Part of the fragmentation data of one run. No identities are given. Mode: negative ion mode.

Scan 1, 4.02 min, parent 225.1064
225.1064 [100] 137.0343 [43] 182.1003 [15] 152.0449 [11] 152.0567 [2] 107.0362 [2] 207.0961 [2] 178.0252 [1] 122.0230 [1] 153.0624 [1]

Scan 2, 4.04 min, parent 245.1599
245.1598 [100] 137.0342 [22] 153.0516 [8] 202.1535 [4] 138.0405 [2] 154.0688 [2] 201.1467 [2] 178.0254 [1]

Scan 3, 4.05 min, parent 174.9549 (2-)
146.9597 [100] 118.9648 [21] 116.9270 [11] 174.9549 [10]

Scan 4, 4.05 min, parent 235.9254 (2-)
103.9188 [100] 87.9239 [52] 146.9372 [40] 102.9472 [34] 137.0342 [29] 152.0450 [16] 164.9299 [14] 88.9319 [13] 106.9422 [11] 190.9270 [10]

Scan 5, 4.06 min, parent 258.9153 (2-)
146.9372 [100] 102.9473 [65] 190.9272 [29] 58.9574 [4] 99.9243 [3] 197.0268 [2]

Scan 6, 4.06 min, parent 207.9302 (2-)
103.9188 [100] 87.9239 [79] 179.9348 [24] 61.9870 [23] 123.9451 [15] 104.9266 [13] 127.8687 [12] 165.0652 [12] 137.0342 [12] 105.9344 [9]

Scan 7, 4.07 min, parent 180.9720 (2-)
136.9822 [100] 112.9842 [69] 92.9185 [66] 136.9084 [38] 92.9924 [36] 180.9723 [20] 152.9164 [3] 57.1254 [3] 136.9297 [2]

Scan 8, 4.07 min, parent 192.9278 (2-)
90.9321 [100] 102.9320 [33] 146.9221 [24] 89.9241 [6] 130.9382 [4] 105.9193 [4] 106.9274 [4]

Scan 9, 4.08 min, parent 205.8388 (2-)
125.8718 [100] 161.8486 [27] 160.8407 [24] 157.8616 [18] 101.9233 [5] 85.9284 [3] 205.8377 [3]

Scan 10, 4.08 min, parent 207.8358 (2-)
103.9188 [100] 127.8688 [94] 87.9239 [83] 125.8718 [49] 163.8456 [38] 162.8378 [34] 179.9352 [29] 123.9451 [16] 159.8586 [16] 104.9267 [15]

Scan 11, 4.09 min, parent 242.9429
174.9549 [100] 146.9599 [67] 118.9646 [4] 116.9267 [3] 122.8925 [3]

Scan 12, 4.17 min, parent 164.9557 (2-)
96.9680 [100] 96.9586 [54] 136.9309 [35] 78.9576 [25] 121.0284 [4] 108.9358 [2] 74.0705 [2]

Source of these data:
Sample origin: Homo sapiens
Mass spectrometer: Thermo Q Exactive HF hybrid Orbitrap
Sample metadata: time: mid-childhood; method: reversed phase C18, negative mode, targeted PRM, derivatized SCFA; material: stool; clinical group: no peanut allergy; treatment: control_mid-childhood; chromatography: Reversed phase; Acquity BEH C18 (150 x 2mm, 1.7um)
Title: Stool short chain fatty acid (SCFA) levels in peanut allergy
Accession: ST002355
